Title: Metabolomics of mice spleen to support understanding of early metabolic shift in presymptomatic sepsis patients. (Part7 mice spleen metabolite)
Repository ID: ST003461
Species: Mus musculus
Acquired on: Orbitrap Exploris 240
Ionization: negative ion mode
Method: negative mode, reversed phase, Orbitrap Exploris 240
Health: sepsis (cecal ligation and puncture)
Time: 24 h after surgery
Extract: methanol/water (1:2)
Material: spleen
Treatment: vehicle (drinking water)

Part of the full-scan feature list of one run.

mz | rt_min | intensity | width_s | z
291.021 | 5.14 | 7.2e4 | 3 | -
554.222 | 5.14 | 5.1e4 | 3 | -
446.980 | 5.14 | 4.3e4 | 3 | -
237.088 | 5.15 | 2.1e5 | 3 | -
207.837 | 5.15 | 1.9e5 | 7 | -
163.847 | 5.15 | 8.7e4 | 7 | -
385.257 | 5.15 | 4.6e4 | 2 | -
205.840 | 5.16 | 2.0e5 | 7 | -
294.110 | 5.16 | 1.7e5 | 3 | -
161.850 | 5.16 | 9.3e4 | 7 | -
219.863 | 5.16 | 7.2e4 | 11 | -
238.875 | 5.16 | 7.0e4 | 11 | -
207.919 | 5.16 | 6.0e4 | 27 | -
158.908 | 5.16 | 3.6e4 | 8 | -
273.065 | 5.17 | 4.6e4 | 5 | -
212.104 | 5.18 | 9.7e4 | 3 | -
310.118 | 5.19 | 2.0e5 | 3 | -
319.066 | 5.19 | 1.2e5 | 3 | -
398.950 | 5.19 | 1.1e5 | 3 | -
287.055 | 5.19 | 1.0e5 | 3 | -
415.914 | 5.19 | 9.9e4 | 3 | -
255.822 | 5.19 | 9.5e4 | 17 | -
257.819 | 5.19 | 9.0e4 | 17 | -
367.048 | 5.19 | 8.7e4 | 3 | -
379.937 | 5.19 | 7.4e4 | 3 | -
453.960 | 5.19 | 7.1e4 | 3 | -
399.009 | 5.19 | 6.7e4 | 3 | -
463.989 | 5.19 | 6.7e4 | 3 | -
434.927 | 5.19 | 5.8e4 | 3 | -
394.006 | 5.19 | 5.7e4 | 3 | -
408.978 | 5.19 | 5.1e4 | 3 | -
496.934 | 5.19 | 5.0e4 | 3 | -
445.984 | 5.19 | 5.0e4 | 3 | -
464.996 | 5.19 | 4.9e4 | 3 | -
409.078 | 5.19 | 4.4e4 | 3 | -
402.963 | 5.19 | 4.2e4 | 3 | -
373.948 | 5.19 | 4.0e4 | 3 | -
339.052 | 5.19 | 4.0e4 | 3 | -
383.977 | 5.19 | 3.8e4 | 3 | -
857.955 | 5.21 | 5.2e4 | 2 | -
553.238 | 5.23 | 5.9e4 | 3 | -
459.997 | 5.23 | 4.8e4 | 3 | -
329.220 | 5.24 | 2.2e5 | 3 | 1
402.113 | 5.24 | 1.4e5 | 3 | -
308.125 | 5.24 | 1.2e5 | 3 | -
324.000 | 5.24 | 1.1e5 | 3 | -
287.034 | 5.24 | 1.1e5 | 3 | -
286.026 | 5.24 | 9.8e4 | 2 | -
324.097 | 5.24 | 7.0e4 | 3 | -
199.805 | 5.24 | 3.7e4 | 11 | -
313.971 | 5.25 | 2.3e5 | 3 | -
210.950 | 5.25 | 6.2e4 | 52 | -
355.235 | 5.25 | 5.4e4 | 3 | -
277.005 | 5.25 | 5.1e4 | 3 | -
400.983 | 5.26 | 2.5e5 | 3 | 1
302.066 | 5.26 | 1.9e5 | 3 | -
390.954 | 5.26 | 1.9e5 | 3 | -
329.085 | 5.26 | 1.7e5 | 3 | -
334.077 | 5.26 | 1.4e5 | 3 | -
392.951 | 5.26 | 1.3e5 | 3 | -
366.014 | 5.26 | 9.4e4 | 3 | -
428.928 | 5.26 | 8.7e4 | 3 | -
426.931 | 5.26 | 7.4e4 | 3 | -
511.944 | 5.26 | 6.3e4 | 3 | -
480.007 | 5.26 | 5.9e4 | 3 | -
414.020 | 5.26 | 5.0e4 | 3 | -
343.199 | 5.26 | 4.5e4 | 5 | -
382.057 | 5.26 | 3.6e4 | 4 | -
449.216 | 5.26 | 3.5e4 | 3 | -
362.042 | 5.27 | 5.1e4 | 3 | -
256.955 | 5.28 | 1.4e5 | 60 | -
285.909 | 5.30 | 5.2e4 | 46 | -
344.183 | 5.31 | 1.2e5 | 3 | -
375.969 | 5.31 | 8.9e4 | 3 | -
396.026 | 5.31 | 8.4e4 | 3 | -
331.178 | 5.31 | 8.4e4 | 3 | -
233.097 | 5.31 | 8.1e4 | 3 | -
385.998 | 5.31 | 7.7e4 | 3 | -
377.965 | 5.31 | 4.5e4 | 3 | -
357.961 | 5.31 | 4.3e4 | 3 | -
185.884 | 5.31 | 3.9e4 | 27 | -
520.176 | 5.32 | 1.5e5 | 3 | -
314.057 | 5.32 | 1.0e5 | 3 | -
377.979 | 5.32 | 5.5e4 | 3 | -
659.301 | 5.32 | 5.2e4 | 3 | -
363.011 | 5.32 | 4.8e4 | 3 | -
315.065 | 5.33 | 1.6e5 | 3 | -
341.013 | 5.33 | 1.5e5 | 3 | -
305.036 | 5.33 | 1.3e5 | 3 | -
343.010 | 5.33 | 8.3e4 | 3 | -
460.995 | 5.33 | 8.1e4 | 3 | -
304.028 | 5.33 | 7.9e4 | 3 | -
365.135 | 5.33 | 6.2e4 | 3 | -
428.050 | 5.33 | 6.0e4 | 3 | -
317.065 | 5.33 | 5.9e4 | 3 | -
358.068 | 5.33 | 5.8e4 | 3 | -
375.982 | 5.33 | 5.8e4 | 3 | -
283.128 | 5.33 | 5.5e4 | 3 | -
210.885 | 5.33 | 4.8e4 | 14 | -
373.040 | 5.33 | 4.1e4 | 3 | -
450.967 | 5.33 | 3.6e4 | 5 | -
307.033 | 5.33 | 3.6e4 | 3 | -
213.088 | 5.34 | 8.6e4 | 3 | -
283.068 | 5.35 | 2.4e5 | 3 | -
295.094 | 5.35 | 1.7e5 | 3 | -
357.214 | 5.35 | 1.3e5 | 3 | -
589.932 | 5.35 | 1.2e5 | 3 | -
373.173 | 5.35 | 1.1e5 | 3 | -
506.915 | 5.35 | 1.1e5 | 2 | -
389.168 | 5.35 | 1.1e5 | 2 | -
412.064 | 5.35 | 9.5e4 | 3 | -
277.083 | 5.35 | 9.3e4 | 3 | -
528.953 | 5.35 | 6.7e4 | 3 | -
564.930 | 5.35 | 5.2e4 | 3 | -
334.880 | 5.35 | 3.5e4 | 26 | -
309.109 | 5.36 | 2.5e5 | 3 | -
433.973 | 5.36 | 1.6e5 | 3 | -
437.053 | 5.36 | 1.3e5 | 3 | -
460.045 | 5.36 | 1.0e5 | 3 | -
392.055 | 5.36 | 9.5e4 | 2 | -
416.995 | 5.36 | 8.5e4 | 2 | -
131.035 | 5.36 | 7.0e4 | 3 | -
579.904 | 5.36 | 5.2e4 | 3 | -
511.989 | 5.36 | 5.0e4 | 3 | -
538.982 | 5.36 | 4.4e4 | 3 | -
521.248 | 5.37 | 2.1e5 | 3 | -
289.104 | 5.37 | 1.6e5 | 3 | -
427.024 | 5.37 | 1.1e5 | 3 | -
511.220 | 5.37 | 1.0e5 | 3 | -
532.264 | 5.37 | 8.4e4 | 3 | -
578.270 | 5.37 | 5.9e4 | 3 | -
387.225 | 5.37 | 3.9e4 | 3 | -
321.872 | 5.37 | 3.6e4 | 15 | -
380.082 | 5.38 | 1.5e5 | 3 | -
312.095 | 5.38 | 1.2e5 | 3 | -
193.877 | 5.38 | 8.9e4 | 15 | -
149.887 | 5.38 | 8.5e4 | 18 | -
301.131 | 5.38 | 8.0e4 | 3 | -
163.929 | 5.38 | 6.1e4 | 15 | -
170.871 | 5.40 | 2.6e5 | 15 | -
138.907 | 5.40 | 1.1e5 | 15 | -
248.887 | 5.40 | 1.0e5 | 15 | -
240.855 | 5.40 | 7.2e4 | 26 | -
390.955 | 5.40 | 6.0e4 | 3 | -
204.897 | 5.40 | 4.8e4 | 15 | -
392.951 | 5.40 | 3.9e4 | 3 | -
326.830 | 5.41 | 1.6e5 | 10 | -
238.858 | 5.41 | 1.3e5 | 27 | -
201.889 | 5.41 | 6.4e4 | 8 | -
328.827 | 5.41 | 6.3e4 | 15 | -
275.880 | 5.41 | 5.2e4 | 27 | -
253.919 | 5.41 | 4.7e4 | 28 | -
364.199 | 5.41 | 4.4e4 | 3 | -
174.865 | 5.41 | 3.8e4 | 14 | -
275.906 | 5.41 | 3.8e4 | 18 | -
346.162 | 5.41 | 3.7e4 | 6 | -
169.925 | 5.41 | 3.6e4 | 25 | -
207.837 | 5.42 | 2.5e5 | 7 | -
219.845 | 5.42 | 2.4e5 | 9 | -
205.840 | 5.42 | 2.4e5 | 8 | -
211.918 | 5.42 | 1.9e5 | 15 | -
221.842 | 5.42 | 1.6e5 | 9 | -
283.068 | 5.42 | 1.2e5 | 3 | -
170.833 | 5.42 | 1.1e5 | 9 | -
163.847 | 5.42 | 1.0e5 | 5 | -
219.863 | 5.42 | 9.2e4 | 5 | -
161.850 | 5.42 | 8.5e4 | 8 | -
192.993 | 5.42 | 7.9e4 | 27 | -
129.867 | 5.42 | 7.7e4 | 8 | -
197.808 | 5.42 | 7.6e4 | 11 | -
209.834 | 5.42 | 7.5e4 | 8 | -
238.875 | 5.42 | 6.2e4 | 8 | -
195.811 | 5.42 | 6.2e4 | 10 | -
148.879 | 5.42 | 6.1e4 | 5 | -
213.873 | 5.42 | 5.7e4 | 8 | -
293.885 | 5.42 | 5.7e4 | 5 | -
819.428 | 5.42 | 5.2e4 | 3 | -
123.878 | 5.42 | 4.9e4 | 5 | -
230.843 | 5.42 | 4.8e4 | 7 | -
252.916 | 5.42 | 4.5e4 | 9 | -
228.846 | 5.42 | 4.4e4 | 11 | -
297.827 | 5.42 | 4.1e4 | 9 | -
246.965 | 5.42 | 4.1e4 | 5 | -
203.886 | 5.42 | 4.0e4 | 7 | -
233.861 | 5.42 | 3.9e4 | 7 | -
130.875 | 5.42 | 3.6e4 | 27 | -
210.867 | 5.42 | 3.6e4 | 11 | -
234.924 | 5.42 | 3.5e4 | 19 | -
242.888 | 5.42 | 3.4e4 | 7 | -
167.928 | 5.43 | 1.1e5 | 9 | -
213.915 | 5.43 | 6.8e4 | 9 | -
187.873 | 5.43 | 6.6e4 | 9 | -
656.715 | 5.43 | 4.4e4 | 10 | -
267.848 | 5.43 | 4.0e4 | 27 | -
402.010 | 5.43 | 3.7e4 | 3 | -
365.044 | 5.43 | 3.7e4 | 3 | -
224.895 | 5.43 | 3.6e4 | 4 | -
172.868 | 5.44 | 1.8e5 | 15 | -
389.984 | 5.44 | 1.4e5 | 3 | 1
400.013 | 5.44 | 1.1e5 | 3 | -
